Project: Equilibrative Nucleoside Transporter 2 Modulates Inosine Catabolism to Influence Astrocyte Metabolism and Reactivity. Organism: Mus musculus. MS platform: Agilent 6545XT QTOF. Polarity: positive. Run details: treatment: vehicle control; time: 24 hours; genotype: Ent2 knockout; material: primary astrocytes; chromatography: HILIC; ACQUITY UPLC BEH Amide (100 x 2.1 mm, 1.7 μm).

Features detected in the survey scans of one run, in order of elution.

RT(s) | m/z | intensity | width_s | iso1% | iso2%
514 | 85.065 | 2.9e2 | 6 | - | -
515 | 98.975 | 3.5e2 | 6 | - | -
515 | 125.071 | 3.2e2 | 3 | - | -
516 | 103.086 | 5.2e2 | 138 | - | -
516 | 139.075 | 4.5e2 | 77 | - | -
516 | 153.138 | 2.7e2 | 4 | - | -
516 | 992.321 | 3.4e2 | 8 | - | -
517 | 113.109 | 3.6e2 | 12 | - | -
517 | 115.076 | 3.5e2 | 3 | - | -
517 | 130.142 | 3.1e2 | 5 | - | -
518 | 111.080 | 6.1e2 | 21 | - | -
518 | 127.075 | 4.8e2 | 42 | - | -
518 | 119.087 | 3.4e2 | 14 | - | -
518 | 137.097 | 3.0e2 | 6 | - | -
519 | 152.070 | 4.6e2 | 23 | - | -
519 | 100.076 | 3.7e2 | 6 | - | -
520 | 128.070 | 4.2e2 | 30 | - | -
520 | 124.076 | 3.7e2 | 9 | - | -
521 | 902.204 | 5.0e2 | 9 | - | -
521 | 112.076 | 3.8e2 | 11 | - | -
522 | 174.160 | 7.2e2 | 14 | - | -
522 | 707.262 | 4.5e2 | 17 | - | -
522 | 130.142 | 2.9e2 | 7 | - | -
522 | 511.200 | 3.9e2 | 12 | - | -
522 | 991.818 | 3.6e2 | 3 | - | -
523 | 114.092 | 2.8e2 | 6 | - | -
524 | 263.146 | 8.0e2 | 21 | - | -
524 | 111.080 | 5.6e2 | 28 | - | -
524 | 55.054 | 4.7e2 | 9 | - | -
525 | 123.117 | 2.7e2 | 5 | - | -
525 | 425.362 | 2.8e2 | 10 | - | -
526 | 400.649 | 5.7e2 | 10 | - | -
526 | 177.094 | 3.1e2 | 3 | - | -
526 | 115.076 | 3.8e2 | 5 | - | -
527 | 73.085 | 3.4e2 | 8 | - | -
527 | 686.283 | 5.6e2 | 19 | - | -
528 | 129.102 | 4.5e2 | 43 | - | -
529 | 195.138 | 3.0e2 | 7 | - | -
529 | 125.096 | 2.6e2 | 4 | - | -
529 | 109.065 | 5.1e2 | 8 | - | -
529 | 84.045 | 4.4e2 | 27 | - | -
529 | 98.975 | 4.1e2 | 9 | - | -
530 | 115.076 | 3.8e2 | 36 | - | -
530 | 152.070 | 3.7e2 | 5 | - | -
531 | 138.951 | 3.2e2 | 3 | - | -
531 | 99.044 | 5.2e2 | 194 | - | -
531 | 235.060 | 3.6e2 | 20 | - | -
531 | 111.044 | 2.8e2 | 2 | - | -
532 | 223.045 | 3.5e2 | 16 | - | -
532 | 275.208 | 8.3e2 | 8 | - | -
532 | 70.066 | 4.6e2 | 14 | - | -
532 | 128.070 | 4.2e2 | 39 | - | -
532 | 127.075 | 3.1e2 | 5 | - | -
534 | 107.086 | 4.2e2 | 8 | - | -
535 | 195.138 | 3.2e2 | 8 | - | -
537 | 375.098 | 2.9e2 | 7 | - | -
537 | 413.265 | 3.2e2 | 18 | - | -
538 | 109.064 | 3.6e2 | 4 | - | -
538 | 108.080 | 3.0e2 | 6 | - | -
540 | 98.975 | 3.5e2 | 9 | - | -
540 | 127.075 | 3.5e2 | 9 | - | -
540 | 156.139 | 4.1e2 | 43 | - | -
541 | 155.070 | 3.9e2 | 48 | - | -
542 | 107.086 | 2.6e2 | 10 | - | -
542 | 55.054 | 4.1e2 | 17 | - | -
543 | 129.102 | 3.5e2 | 6 | - | -
543 | 425.362 | 2.8e2 | 3 | - | -
545 | 252.163 | 7.8e2 | 9 | - | -
545 | 337.141 | 3.0e2 | 7 | - | -
546 | 125.071 | 3.6e2 | 22 | - | -
548 | 70.066 | 3.9e2 | 6 | - | -
548 | 375.098 | 2.7e2 | 10 | - | -
549 | 411.673 | 3.0e2 | 8 | - | -
550 | 82.914 | 6.5e2 | 389 | - | -
550 | 107.086 | 3.6e2 | 4 | - | -
550 | 98.975 | 3.4e2 | 8 | - | -
551 | 152.070 | 3.1e2 | 13 | - | -
551 | 127.074 | 2.8e2 | 4 | - | -
551 | 155.070 | 3.8e2 | 16 | - | -
552 | 116.071 | 3.6e2 | 8 | - | -
552 | 129.102 | 3.1e2 | 6 | - | -
552 | 195.138 | 3.2e2 | 9 | - | -
553 | 153.138 | 2.8e2 | 4 | - | -
554 | 122.096 | 4.5e2 | 28 | - | -
554 | 121.040 | 2.9e2 | 6 | - | -
555 | 111.044 | 4.4e2 | 3 | - | -
555 | 136.062 | 3.7e2 | 6 | - | -
555 | 112.076 | 3.7e2 | 11 | - | -
555 | 430.160 | 2.6e2 | 4 | - | -
556 | 109.065 | 4.6e2 | 10 | - | -
556 | 183.102 | 2.9e2 | 5 | - | -
556 | 127.075 | 4.6e2 | 25 | - | -
556 | 551.327 | 4.6e2 | 18 | - | -
557 | 107.086 | 4.2e2 | 15 | - | -
557 | 544.878 | 5.6e2 | 5 | - | -
557 | 545.079 | 4.1e2 | 5 | - | -
557 | 119.087 | 3.3e2 | 30 | - | -
558 | 153.091 | 4.6e2 | 96 | - | -
558 | 70.066 | 4.3e2 | 19 | - | -
558 | 413.265 | 2.7e2 | 4 | - | -
560 | 425.362 | 2.5e2 | 6 | - | -
561 | 212.095 | 5.4e2 | 191 | - | -
561 | 195.122 | 2.7e2 | 5 | - | -
562 | 137.097 | 3.0e2 | 8 | - | -
563 | 375.097 | 2.9e2 | 8 | - | -
563 | 84.045 | 4.7e2 | 77 | - | -
563 | 152.070 | 3.2e2 | 4 | - | -
564 | 180.998 | 7.5e2 | 108 | - | -
564 | 79.054 | 4.7e2 | 196 | - | -
565 | 111.081 | 6.0e2 | 49 | - | -
565 | 100.076 | 3.9e2 | 54 | - | -
565 | 203.223 | 3.1e2 | 4 | - | -
566 | 337.141 | 2.8e2 | 7 | - | -
567 | 137.097 | 3.2e2 | 10 | - | -
568 | 250.987 | 3.6e2 | 50 | - | -
568 | 116.071 | 4.4e2 | 15 | - | -
570 | 195.138 | 3.3e2 | 15 | - | -
570 | 203.222 | 3.4e2 | 11 | - | -
570 | 108.044 | 3.2e2 | 5 | - | -
570 | 125.060 | 3.2e2 | 4 | - | -
570 | 195.122 | 2.7e2 | 5 | - | -
571 | 413.266 | 3.4e2 | 7 | - | -
571 | 125.096 | 3.1e2 | 8 | - | -
571 | 375.097 | 2.8e2 | 7 | - | -
571 | 115.076 | 3.1e2 | 13 | - | -
572 | 152.070 | 3.6e2 | 8 | - | -
572 | 129.102 | 3.6e2 | 12 | - | -
572 | 337.141 | 2.6e2 | 4 | - | -
572 | 136.062 | 3.6e2 | 37 | - | -
573 | 109.064 | 4.0e2 | 7 | - | -
574 | 107.086 | 3.4e2 | 10 | - | -
574 | 112.076 | 2.4e2 | 3 | - | -
575 | 125.071 | 2.8e2 | 5 | - | -
575 | 94.065 | 3.1e2 | 5 | - | -
577 | 95.060 | 3.0e2 | 6 | - | -
578 | 205.035 | 5.3e2 | 193 | - | -
578 | 124.076 | 4.1e2 | 15 | - | -
578 | 116.071 | 4.1e2 | 2 | - | -
578 | 114.092 | 3.1e2 | 8 | - | -
579 | 139.075 | 4.7e2 | 61 | - | -
579 | 223.045 | 3.7e2 | 71 | - | -
579 | 119.087 | 3.6e2 | 6 | - | -
579 | 137.097 | 3.0e2 | 3 | - | -
580 | 78.985 | 1.2e3 | 180 | - | -
580 | 320.873 | 3.1e2 | 9 | - | -
580 | 121.040 | 2.8e2 | 5 | - | -
580 | 251.982 | 2.6e2 | 3 | - | -
580 | 121.064 | 2.9e2 | 3 | - | -
581 | 281.048 | 7.2e2 | 162 | - | -
581 | 125.071 | 2.8e2 | 6 | - | -
581 | 98.975 | 3.5e2 | 22 | - | -
581 | 195.122 | 3.3e2 | 10 | - | -
582 | 116.071 | 3.6e2 | 6 | - | -
582 | 152.070 | 2.9e2 | 7 | - | -
582 | 375.098 | 2.6e2 | 6 | - | -
582 | 93.070 | 6.7e2 | 251 | - | -
583 | 101.060 | 4.1e2 | 48 | - | -
585 | 108.044 | 3.5e2 | 11 | - | -
585 | 447.343 | 3.2e2 | 11 | - | -
588 | 55.054 | 3.4e2 | 9 | - | -
588 | 123.117 | 3.0e2 | 7 | - | -
588 | 183.102 | 2.9e2 | 9 | - | -
588 | 337.141 | 3.2e2 | 8 | - | -
589 | 137.097 | 3.5e2 | 12 | - | -
589 | 119.087 | 2.9e2 | 7 | - | -
589 | 427.376 | 3.1e2 | 8 | - | -
590 | 94.065 | 2.5e2 | 5 | - | -
590 | 129.102 | 2.8e2 | 7 | - | -
591 | 124.076 | 3.8e2 | 11 | - | -
592 | 182.081 | 4.9e2 | 42 | - | -
592 | 85.065 | 2.7e2 | 5 | - | -
592 | 112.076 | 3.1e2 | 2 | - | -
593 | 100.076 | 3.4e2 | 17 | - | -
593 | 413.264 | 3.2e2 | 6 | - | -
593 | 166.086 | 2.3e2 | 4 | - | -
594 | 152.070 | 3.2e2 | 13 | - | -
594 | 156.139 | 4.6e2 | 32 | - | -
595 | 109.065 | 3.9e2 | 4 | - | -
596 | 195.138 | 3.2e2 | 10 | - | -
597 | 108.044 | 2.9e2 | 4 | - | -
597 | 425.362 | 3.5e2 | 52 | - | -
599 | 112.076 | 3.6e2 | 6 | - | -
599 | 436.113 | 2.3e2 | 3 | - | -
599 | 250.987 | 4.0e2 | 10 | - | -
600 | 124.076 | 4.7e2 | 4 | - | -
600 | 115.076 | 4.2e2 | 34 | - | -
601 | 320.874 | 3.1e2 | 3 | - | -
601 | 447.344 | 3.4e2 | 10 | - | -
603 | 183.102 | 4.1e2 | 6 | - | -
603 | 121.040 | 2.6e2 | 5 | - | -
605 | 116.071 | 5.0e2 | 23 | - | -
605 | 124.077 | 3.9e2 | 6 | - | -
605 | 55.054 | 3.0e2 | 6 | - | -
605 | 109.065 | 5.3e2 | 10 | - | -
605 | 98.975 | 2.9e2 | 3 | - | -
606 | 83.050 | 3.4e2 | 2 | - | -
606 | 137.097 | 3.3e2 | 8 | - | -
606 | 136.062 | 3.6e2 | 8 | - | -
607 | 119.087 | 3.9e2 | 13 | - | -
608 | 243.218 | 4.0e2 | 25 | - | -
